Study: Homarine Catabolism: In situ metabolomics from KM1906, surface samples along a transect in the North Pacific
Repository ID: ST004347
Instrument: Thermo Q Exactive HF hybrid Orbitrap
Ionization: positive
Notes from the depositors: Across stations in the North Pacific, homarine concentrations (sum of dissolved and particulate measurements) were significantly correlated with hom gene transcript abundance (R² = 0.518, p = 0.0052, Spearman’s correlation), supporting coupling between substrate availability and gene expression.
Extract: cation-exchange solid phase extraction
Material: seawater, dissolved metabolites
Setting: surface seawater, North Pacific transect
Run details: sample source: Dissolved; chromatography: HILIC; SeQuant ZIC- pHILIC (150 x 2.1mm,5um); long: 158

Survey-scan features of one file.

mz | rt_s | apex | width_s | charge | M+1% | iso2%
139.076 | 111 | 5.3e4 | 20 | - | - | -
324.167 | 111 | 5.3e4 | 9 | - | - | -
286.156 | 111 | 4.9e4 | 18 | - | - | -
708.512 | 111 | 4.8e4 | 26 | - | - | -
133.084 | 111 | 4.6e4 | 8 | - | - | -
129.103 | 111 | 4.3e4 | 45 | - | - | -
284.175 | 111 | 4.1e4 | 16 | - | - | -
242.223 | 111 | 3.8e4 | 10 | - | - | -
131.163 | 111 | 3.7e4 | 29 | - | - | -
303.191 | 111 | 3.4e4 | 11 | - | - | -
218.175 | 111 | 3.0e4 | 13 | - | - | -
204.123 | 111 | 2.7e4 | 30 | - | - | -
81.071 | 111 | 2.6e4 | 17 | - | - | -
152.107 | 112 | 1.1e5 | 14 | - | - | -
135.097 | 112 | 9.3e4 | 4 | - | - | -
159.113 | 112 | 7.0e4 | 5 | - | - | -
123.081 | 112 | 6.0e4 | 29 | - | - | -
290.269 | 112 | 5.7e4 | 26 | - | - | -
165.091 | 112 | 5.2e4 | 21 | - | - | -
165.102 | 112 | 4.7e4 | 12 | - | - | -
108.081 | 112 | 4.6e4 | 32 | - | - | -
103.076 | 112 | 4.1e4 | 6 | - | - | -
258.170 | 112 | 3.5e4 | 21 | - | - | -
314.181 | 112 | 3.4e4 | 5 | - | - | -
264.160 | 112 | 3.1e4 | 23 | - | - | -
133.101 | 112 | 2.3e4 | 17 | - | - | -
166.123 | 113 | 4.8e4 | 28 | - | - | -
288.290 | 113 | 3.6e4 | 52 | - | - | -
229.073 | 113 | 2.6e4 | 19 | - | - | -
110.072 | 113 | 2.0e4 | 11 | - | - | -
156.081 | 113 | 1.1e5 | 10 | - | - | -
198.149 | 113 | 9.9e4 | 19 | - | - | -
327.202 | 113 | 4.9e4 | 7 | - | - | -
115.076 | 113 | 4.1e4 | 9 | - | - | -
285.181 | 113 | 3.3e4 | 8 | - | - | -
183.138 | 113 | 3.2e4 | 5 | - | - | -
243.055 | 113 | 3.2e4 | 97 | - | - | -
227.660 | 113 | 3.1e4 | 8 | - | - | -
156.991 | 113 | 2.8e4 | 15 | - | - | -
206.118 | 113 | 2.5e4 | 8 | - | - | -
210.134 | 113 | 1.9e4 | 5 | - | - | -
162.092 | 114 | 9.5e4 | 13 | - | - | -
346.175 | 114 | 8.9e4 | 17 | - | - | -
298.157 | 114 | 6.8e4 | 11 | - | - | -
302.185 | 114 | 6.7e4 | 10 | - | - | -
299.162 | 114 | 3.2e4 | 16 | - | - | -
287.163 | 114 | 3.0e4 | 10 | - | - | -
267.180 | 114 | 2.8e4 | 6 | - | - | -
286.118 | 115 | 8.4e4 | 28 | - | - | -
125.037 | 115 | 5.1e4 | 5 | - | - | -
211.144 | 115 | 5.1e4 | 7 | - | - | -
125.060 | 115 | 4.4e4 | 8 | - | - | -
116.053 | 115 | 3.6e4 | 19 | - | - | -
312.041 | 115 | 2.7e4 | 19 | - | - | -
188.107 | 115 | 2.2e4 | 13 | - | - | -
232.191 | 115 | 2.2e4 | 7 | - | - | -
179.128 | 116 | 1.1e5 | 8 | - | - | -
222.092 | 116 | 1.0e5 | 14 | - | - | -
121.029 | 116 | 6.9e4 | 7 | - | - | -
240.066 | 116 | 6.9e4 | 10 | - | - | -
220.097 | 116 | 6.2e4 | 7 | - | - | -
182.118 | 116 | 6.0e4 | 33 | - | - | -
343.215 | 116 | 4.0e4 | 13 | - | - | -
270.155 | 116 | 3.9e4 | 6 | - | - | -
293.150 | 116 | 3.3e4 | 8 | - | - | -
211.133 | 116 | 3.1e4 | 11 | - | - | -
158.060 | 116 | 2.8e4 | 7 | - | - | -
182.060 | 116 | 2.4e4 | 10 | - | - | -
112.051 | 116 | 2.3e4 | 18 | - | - | -
358.234 | 116 | 2.2e4 | 17 | - | - | -
283.175 | 117 | 8.3e4 | 8 | - | - | -
196.155 | 117 | 7.1e4 | 5 | - | - | -
229.155 | 117 | 5.7e4 | 10 | - | - | -
120.081 | 117 | 2.5e4 | 6 | - | - | -
88.051 | 117 | 2.4e4 | 21 | - | - | -
345.169 | 118 | 1.1e5 | 8 | - | - | -
154.086 | 118 | 7.8e4 | 11 | - | - | -
144.928 | 118 | 6.2e4 | 19 | - | - | -
121.102 | 118 | 4.9e4 | 31 | - | - | -
105.045 | 118 | 4.8e4 | 130 | - | - | -
192.160 | 118 | 4.5e4 | 8 | - | - | -
216.066 | 118 | 4.1e4 | 10 | - | - | -
285.148 | 118 | 3.8e4 | 12 | - | - | -
209.139 | 118 | 3.4e4 | 5 | - | - | -
536.166 | 118 | 2.7e4 | 18 | - | - | -
97.992 | 118 | 2.7e4 | 13 | - | - | -
199.144 | 118 | 2.5e4 | 15 | - | - | -
143.107 | 119 | 4.3e4 | 11 | - | - | -
171.138 | 119 | 3.8e4 | 8 | - | - | -
168.946 | 119 | 3.5e4 | 20 | - | - | -
250.052 | 119 | 2.5e4 | 14 | - | - | -
123.097 | 119 | 2.0e4 | 6 | - | - | -
202.086 | 119 | 1.8e4 | 9 | - | - | -
148.076 | 120 | 8.9e4 | 9 | - | - | -
185.118 | 120 | 8.8e4 | 8 | - | - | -
150.085 | 120 | 4.3e4 | 8 | - | - | -
168.066 | 120 | 4.3e4 | 8 | - | - | -
355.369 | 120 | 2.7e4 | 15 | - | - | -
396.917 | 120 | 2.3e4 | 7 | - | - | -
296.171 | 120 | 2.1e4 | 8 | - | - | -
196.134 | 120 | 1.9e4 | 6 | - | - | -
220.155 | 121 | 3.0e4 | 7 | - | - | -
174.092 | 121 | 2.9e4 | 6 | - | - | -
709.515 | 121 | 2.4e4 | 9 | - | - | -
273.254 | 121 | 2.4e4 | 13 | - | - | -
234.170 | 121 | 2.0e4 | 4 | - | - | -
248.186 | 122 | 1.0e5 | 10 | - | - | -
256.059 | 122 | 2.6e4 | 11 | - | - | -
123.041 | 122 | 2.1e4 | 19 | - | - | -
474.894 | 122 | 2.0e4 | 9 | - | - | -
207.092 | 123 | 4.2e4 | 10 | - | - | -
85.065 | 123 | 2.6e4 | 7 | - | - | -
84.057 | 123 | 2.5e4 | 9 | - | - | -
284.207 | 123 | 2.0e4 | 4 | - | - | -
179.118 | 124 | 3.4e4 | 20 | - | - | -
260.186 | 124 | 3.0e4 | 12 | - | - | -
208.181 | 124 | 2.1e4 | 6 | - | - | -
128.107 | 125 | 7.8e4 | 23 | - | - | -
141.114 | 125 | 7.7e4 | 11 | - | - | -
191.092 | 125 | 2.9e4 | 6 | - | - | -
86.085 | 125 | 2.4e4 | 14 | - | - | -
127.039 | 125 | 2.1e4 | 4 | - | - | -
172.040 | 126 | 1.1e5 | 6 | - | - | -
117.091 | 126 | 1.0e5 | 7 | - | - | -
196.076 | 126 | 7.1e4 | 18 | - | - | -
344.207 | 126 | 6.5e4 | 9 | - | - | -
238.087 | 126 | 5.6e4 | 26 | - | - | -
343.296 | 126 | 5.0e4 | 29 | - | - | -
189.074 | 126 | 4.8e4 | 8 | - | - | -
181.134 | 126 | 3.8e4 | 13 | - | - | -
256.072 | 126 | 2.9e4 | 16 | - | - | -
354.099 | 126 | 2.7e4 | 17 | - | - | -
155.070 | 126 | 2.7e4 | 11 | - | - | -
128.071 | 126 | 2.3e4 | 8 | - | - | -
191.082 | 126 | 2.3e4 | 5 | - | - | -
186.185 | 126 | 2.1e4 | 9 | - | - | -
256.155 | 126 | 1.7e4 | 6 | - | - | -
155.118 | 127 | 1.0e5 | 8 | - | - | -
145.076 | 127 | 8.3e4 | 14 | - | - | -
160.133 | 127 | 5.1e4 | 7 | - | - | -
182.139 | 127 | 5.0e4 | 6 | - | - | -
115.089 | 127 | 4.0e4 | 5 | - | - | -
262.165 | 127 | 3.0e4 | 25 | - | - | -
196.087 | 127 | 2.9e4 | 10 | - | - | -
111.067 | 127 | 2.7e4 | 20 | - | - | -
103.087 | 127 | 6.5e4 | 18 | - | - | -
240.181 | 127 | 5.2e4 | 6 | - | - | -
177.112 | 127 | 3.6e4 | 7 | - | - | -
453.344 | 127 | 2.9e4 | 13 | - | - | -
360.181 | 127 | 2.6e4 | 11 | - | - | -
186.092 | 127 | 2.3e4 | 14 | - | - | -
77.039 | 127 | 2.1e4 | 6 | - | - | -
428.277 | 127 | 1.9e4 | 8 | - | - | -
299.149 | 127 | 1.8e4 | 6 | - | - | -
134.097 | 127 | 1.8e4 | 6 | - | - | -
371.327 | 127 | 1.8e4 | 6 | - | - | -
274.213 | 127 | 1.7e4 | 5 | - | - | -
134.060 | 128 | 7.0e4 | 6 | - | - | -
189.114 | 128 | 6.0e4 | 51 | - | - | -
312.230 | 128 | 4.1e4 | 17 | - | - | -
133.086 | 128 | 3.8e4 | 6 | - | - | -
340.259 | 128 | 3.0e4 | 6 | - | - | -
85.052 | 128 | 2.7e4 | 6 | - | - | -
75.094 | 128 | 2.6e4 | 199 | - | - | -
183.169 | 128 | 2.4e4 | 19 | - | - | -
112.112 | 128 | 2.2e4 | 8 | - | - | -
166.050 | 128 | 2.1e4 | 5 | - | - | -
136.100 | 129 | 8.4e4 | 7 | - | - | -
289.122 | 129 | 5.5e4 | 5 | - | - | -
143.118 | 129 | 5.5e4 | 7 | - | - | -
440.045 | 129 | 3.7e4 | 4 | - | - | -
457.072 | 129 | 3.0e4 | 4 | - | - | -
113.079 | 129 | 3.0e4 | 13 | - | - | -
150.027 | 129 | 2.6e4 | 20 | - | - | -
313.176 | 129 | 2.5e4 | 17 | - | - | -
200.165 | 130 | 1.2e5 | 13 | - | - | -
435.090 | 130 | 6.8e4 | 4 | - | - | -
452.116 | 130 | 6.4e4 | 4 | - | - | -
134.090 | 130 | 6.0e4 | 7 | - | - | -
181.076 | 130 | 4.5e4 | 13 | - | - | -
264.115 | 130 | 3.9e4 | 4 | - | - | -
184.097 | 130 | 3.7e4 | 14 | - | - | -
140.071 | 130 | 3.7e4 | 17 | - | - | -
186.076 | 130 | 3.1e4 | 6 | - | - | -
445.000 | 130 | 2.0e4 | 4 | - | - | -
181.026 | 131 | 1.2e5 | 5 | - | - | -
182.154 | 131 | 9.5e4 | 8 | - | - | -
490.058 | 131 | 9.4e4 | 6 | - | - | -
513.135 | 131 | 9.0e4 | 6 | 1 | 25 | -
131.061 | 131 | 5.5e4 | 7 | - | - | -
208.133 | 131 | 4.8e4 | 15 | - | - | -
226.084 | 131 | 3.7e4 | 4 | - | - | -
162.055 | 131 | 2.9e4 | 5 | - | - | -
275.233 | 132 | 1.1e5 | 5 | - | - | -
186.055 | 132 | 8.6e4 | 18 | - | - | -
133.076 | 132 | 4.7e4 | 6 | - | - | -
167.118 | 132 | 3.1e4 | 12 | - | - | -
316.165 | 132 | 2.8e4 | 17 | - | - | -
128.144 | 132 | 2.7e4 | 22 | - | - | -
84.058 | 132 | 2.5e4 | 6 | - | - | -
140.082 | 132 | 2.5e4 | 5 | - | - | -
138.055 | 133 | 6.4e4 | 10 | - | - | -
188.128 | 133 | 5.9e4 | 11 | - | - | -
240.066 | 133 | 5.2e4 | 6 | - | - | -
181.097 | 133 | 3.8e4 | 18 | - | - | -
167.082 | 133 | 3.8e4 | 9 | - | - | -
122.060 | 133 | 3.7e4 | 13 | - | - | -
107.061 | 133 | 3.4e4 | 50 | - | - | -
215.139 | 133 | 2.9e4 | 10 | - | - | -
98.061 | 134 | 1.1e5 | 4 | - | - | -
251.082 | 134 | 1.0e5 | 6 | - | - | -
241.060 | 134 | 9.8e4 | 95 | - | - | -
187.144 | 134 | 9.0e4 | 4 | - | - | -
267.961 | 134 | 7.2e4 | 4 | - | - | -
139.087 | 134 | 7.2e4 | 6 | - | - | -
210.107 | 134 | 7.0e4 | 4 | - | - | -
183.102 | 134 | 6.8e4 | 6 | - | - | -
137.071 | 134 | 6.5e4 | 7 | - | - | -
195.113 | 134 | 6.5e4 | 10 | - | - | -
216.102 | 134 | 6.4e4 | 6 | - | - | -
155.107 | 134 | 6.3e4 | 8 | - | - | -
183.113 | 134 | 6.1e4 | 15 | - | - | -
222.113 | 134 | 5.9e4 | 8 | - | - | -
174.113 | 134 | 5.8e4 | 6 | - | - | -
246.170 | 134 | 5.7e4 | 5 | - | - | -
170.060 | 134 | 5.4e4 | 6 | - | - | -
225.135 | 134 | 5.4e4 | 5 | - | - | -
169.098 | 134 | 5.4e4 | 6 | - | - | -
264.181 | 134 | 5.2e4 | 6 | - | - | -
209.129 | 134 | 4.9e4 | 9 | - | - | -
229.119 | 134 | 4.5e4 | 6 | - | - | -
255.076 | 134 | 4.3e4 | 12 | - | - | -
196.097 | 134 | 4.3e4 | 8 | - | - | -
347.181 | 134 | 4.3e4 | 4 | - | - | -
237.124 | 134 | 3.8e4 | 8 | - | - | -
155.082 | 134 | 3.7e4 | 6 | - | - | -
238.144 | 134 | 3.4e4 | 8 | - | - | -
117.111 | 134 | 3.4e4 | 55 | - | - | -
264.160 | 134 | 3.1e4 | 8 | - | - | -
178.086 | 134 | 3.0e4 | 35 | - | - | -
218.139 | 134 | 3.0e4 | 7 | - | - | -
232.061 | 134 | 2.8e4 | 4 | - | - | -
124.112 | 134 | 2.8e4 | 19 | - | - | -
193.097 | 134 | 2.7e4 | 8 | - | - | -
105.070 | 134 | 2.6e4 | 15 | - | - | -
115.076 | 134 | 2.4e4 | 18 | - | - | -
134.072 | 134 | 2.2e4 | 8 | - | - | -
95.086 | 135 | 1.1e5 | 6 | - | - | -
195.134 | 135 | 1.1e5 | 3 | - | - | -
201.066 | 135 | 1.1e5 | 9 | - | - | -
172.040 | 135 | 9.6e4 | 6 | - | - | -
225.066 | 135 | 9.5e4 | 6 | - | - | -
421.093 | 135 | 8.8e4 | 5 | - | - | -
152.071 | 135 | 7.9e4 | 6 | - | - | -
230.045 | 135 | 6.5e4 | 6 | - | - | -
211.108 | 135 | 6.4e4 | 8 | - | - | -
169.086 | 135 | 6.2e4 | 5 | - | - | -
249.124 | 135 | 5.7e4 | 4 | - | - | -
123.056 | 135 | 5.6e4 | 15 | - | - | -
254.046 | 135 | 5.6e4 | 6 | - | - | -
142.086 | 135 | 5.3e4 | 20 | - | - | -
197.129 | 135 | 5.2e4 | 7 | - | - | -
208.097 | 135 | 5.1e4 | 6 | - | - | -
276.066 | 135 | 5.1e4 | 6 | - | - | -
127.087 | 135 | 4.9e4 | 17 | - | - | -
227.139 | 135 | 4.8e4 | 9 | - | - | -
265.061 | 135 | 4.8e4 | 5 | - | - | -
210.113 | 135 | 4.5e4 | 6 | - | - | -
205.098 | 135 | 4.3e4 | 6 | - | - | -
212.128 | 135 | 4.2e4 | 7 | - | - | -
141.102 | 135 | 4.2e4 | 9 | - | - | -
141.091 | 135 | 4.1e4 | 6 | - | - | -
316.285 | 135 | 4.1e4 | 7 | - | - | -
192.102 | 135 | 4.0e4 | 7 | - | - | -
191.084 | 135 | 3.9e4 | 11 | - | - | -
123.081 | 135 | 3.9e4 | 5 | - | - | -
195.088 | 135 | 3.8e4 | 14 | - | - | -
242.139 | 135 | 3.8e4 | 5 | - | - | -
193.134 | 135 | 3.7e4 | 26 | - | - | -
267.077 | 135 | 3.6e4 | 6 | - | - | -
213.124 | 135 | 3.5e4 | 9 | - | - | -
204.123 | 135 | 3.4e4 | 6 | - | - | -
251.139 | 135 | 3.2e4 | 8 | - | - | -
170.081 | 135 | 3.1e4 | 8 | - | - | -
109.077 | 135 | 3.0e4 | 125 | - | - | -
240.123 | 135 | 2.8e4 | 7 | - | - | -
164.071 | 135 | 2.6e4 | 13 | - | - | -
237.066 | 135 | 2.6e4 | 4 | - | - | -
221.129 | 135 | 2.5e4 | 6 | - | - | -
185.129 | 135 | 2.4e4 | 4 | - | - | -
106.066 | 135 | 2.3e4 | 24 | - | - | -
206.140 | 136 | 1.2e5 | 5 | - | - | -
248.164 | 136 | 1.1e5 | 5 | - | - | -
230.970 | 136 | 7.9e4 | 6 | - | - | -
315.301 | 136 | 7.0e4 | 10 | - | - | -
256.166 | 136 | 6.2e4 | 6 | - | - | -
215.045 | 136 | 5.5e4 | 5 | - | - | -
271.997 | 136 | 4.6e4 | 8 | - | - | -
198.113 | 136 | 4.3e4 | 7 | - | - | -
82.066 | 136 | 4.2e4 | 11 | - | - | -
315.158 | 136 | 4.0e4 | 6 | - | - | -
158.081 | 136 | 3.9e4 | 7 | - | - | -
173.129 | 136 | 3.5e4 | 25 | - | - | -
225.124 | 136 | 3.3e4 | 16 | - | - | -
177.066 | 136 | 3.3e4 | 5 | - | - | -
244.264 | 136 | 3.1e4 | 29 | - | - | -
228.123 | 136 | 3.1e4 | 21 | - | - | -
230.248 | 137 | 8.9e4 | 15 | - | - | -
123.041 | 137 | 3.8e4 | 23 | - | - | -
157.097 | 137 | 3.3e4 | 39 | - | - | -
270.963 | 137 | 3.2e4 | 12 | - | - | -
138.085 | 137 | 3.1e4 | 7 | - | - | -
139.018 | 138 | 8.5e4 | 34 | - | - | -
202.144 | 138 | 5.1e4 | 8 | - | - | -
284.978 | 138 | 4.6e4 | 7 | - | - | -
97.992 | 138 | 4.5e4 | 34 | - | - | -
329.280 | 138 | 3.9e4 | 36 | - | - | -
164.067 | 138 | 2.8e4 | 29 | - | - | -
162.985 | 138 | 2.1e4 | 33 | - | - | -
141.114 | 139 | 1.0e5 | 46 | - | - | -
106.087 | 139 | 9.5e4 | 231 | - | - | -
339.088 | 139 | 1.9e4 | 23 | - | - | -
126.075 | 139 | 3.3e4 | 18 | - | - | -
218.937 | 139 | 3.0e4 | 28 | - | - | -
191.111 | 139 | 2.9e4 | 35 | - | - | -
280.176 | 139 | 2.8e4 | 8 | - | - | -
208.181 | 139 | 2.5e4 | 31 | - | - | -
112.087 | 139 | 2.5e4 | 56 | - | - | -
88.051 | 139 | 2.5e4 | 115 | - | - | -
193.095 | 139 | 2.2e4 | 16 | - | - | -
86.085 | 139 | 2.0e4 | 23 | - | - | -
140.082 | 139 | 1.9e4 | 18 | - | - | -
360.181 | 139 | 1.8e4 | 10 | - | - | -
150.092 | 139 | 1.8e4 | 17 | - | - | -
111.056 | 140 | 7.7e4 | 17 | - | - | -
189.066 | 140 | 7.2e4 | 72 | - | - | -
194.045 | 140 | 3.5e4 | 10 | - | - | -
166.975 | 140 | 2.3e4 | 41 | - | - | -
184.038 | 141 | 2.6e4 | 47 | - | - | -
156.991 | 142 | 2.7e4 | 28 | - | - | -
191.128 | 142 | 2.0e4 | 58 | - | - | -
125.096 | 142 | 1.9e4 | 9 | - | - | -
145.097 | 143 | 2.8e4 | 27 | - | - | -
300.885 | 143 | 2.0e4 | 11 | - | - | -
180.045 | 144 | 2.1e4 | 17 | - | - | -
256.059 | 145 | 3.4e4 | 27 | - | - | -
170.072 | 145 | 2.2e4 | 29 | - | - | -
187.127 | 145 | 2.0e4 | 60 | - | - | -
188.027 | 146 | 2.0e4 | 27 | - | - | -
163.050 | 147 | 5.5e4 | 21 | - | - | -
234.918 | 147 | 4.8e4 | 28 | - | - | -
347.181 | 147 | 2.4e4 | 24 | - | - | -
278.904 | 147 | 2.4e4 | 32 | - | - | -
140.959 | 147 | 2.3e4 | 9 | - | - | -
148.035 | 147 | 2.1e4 | 61 | - | - | -
493.328 | 147 | 2.0e4 | 22 | - | - | -
401.888 | 147 | 2.0e4 | 6 | - | - | -
106.066 | 147 | 1.9e4 | 12 | - | - | -
160.097 | 147 | 1.9e4 | 4 | - | - | -
240.066 | 147 | 1.9e4 | 34 | - | - | -
144.928 | 148 | 7.7e4 | 36 | - | - | -
168.946 | 148 | 4.7e4 | 34 | - | - | -
212.033 | 148 | 4.2e4 | 32 | - | - | -
199.050 | 148 | 4.0e4 | 60 | - | - | -
186.186 | 148 | 1.8e4 | 18 | - | - | -
125.082 | 148 | 1.7e4 | 12 | - | - | -
343.155 | 148 | 1.7e4 | 6 | - | - | -
288.113 | 149 | 3.7e4 | 98 | - | - | -
187.050 | 150 | 9.8e4 | 35 | - | - | -
72.045 | 150 | 2.1e4 | 17 | - | - | -
252.026 | 150 | 1.7e4 | 20 | - | - | -
186.953 | 150 | 1.7e4 | 29 | - | - | -
142.098 | 151 | 2.2e4 | 21 | - | - | -
213.124 | 152 | 1.7e4 | 7 | - | - | -
162.033 | 153 | 3.6e4 | 15 | - | - | -
135.056 | 153 | 2.7e4 | 11 | - | - | -
334.945 | 153 | 1.9e4 | 16 | - | - | -
353.937 | 154 | 8.3e4 | 42 | - | - | -
355.935 | 154 | 4.3e4 | 28 | - | - | -
398.995 | 154 | 1.8e4 | 21 | - | - | -
183.150 | 154 | 2.4e4 | 21 | - | - | -
148.040 | 155 | 2.2e4 | 37 | - | - | -
151.012 | 155 | 1.9e4 | 32 | - | - | -
233.915 | 155 | 1.7e4 | 10 | - | - | -
149.014 | 157 | 4.1e4 | 22 | - | - | -
401.888 | 157 | 2.1e4 | 25 | - | - | -
428.276 | 157 | 1.9e4 | 33 | - | - | -
195.113 | 157 | 1.7e4 | 14 | - | - | -
163.039 | 157 | 7.3e4 | 16 | - | - | -
145.986 | 157 | 3.6e4 | 14 | - | - | -
84.058 | 157 | 3.1e4 | 54 | - | - | -
438.380 | 157 | 1.8e4 | 6 | - | - | -
123.056 | 158 | 9.0e4 | 19 | - | - | -
84.056 | 158 | 4.4e4 | 22 | - | - | -
121.040 | 158 | 4.1e4 | 28 | - | - | -
216.095 | 158 | 2.5e4 | 10 | - | - | -
197.129 | 158 | 2.0e4 | 20 | - | - | -
227.650 | 158 | 2.0e4 | 27 | - | - | -
180.045 | 159 | 1.7e4 | 18 | - | - | -
138.055 | 160 | 1.2e5 | 67 | - | - | -
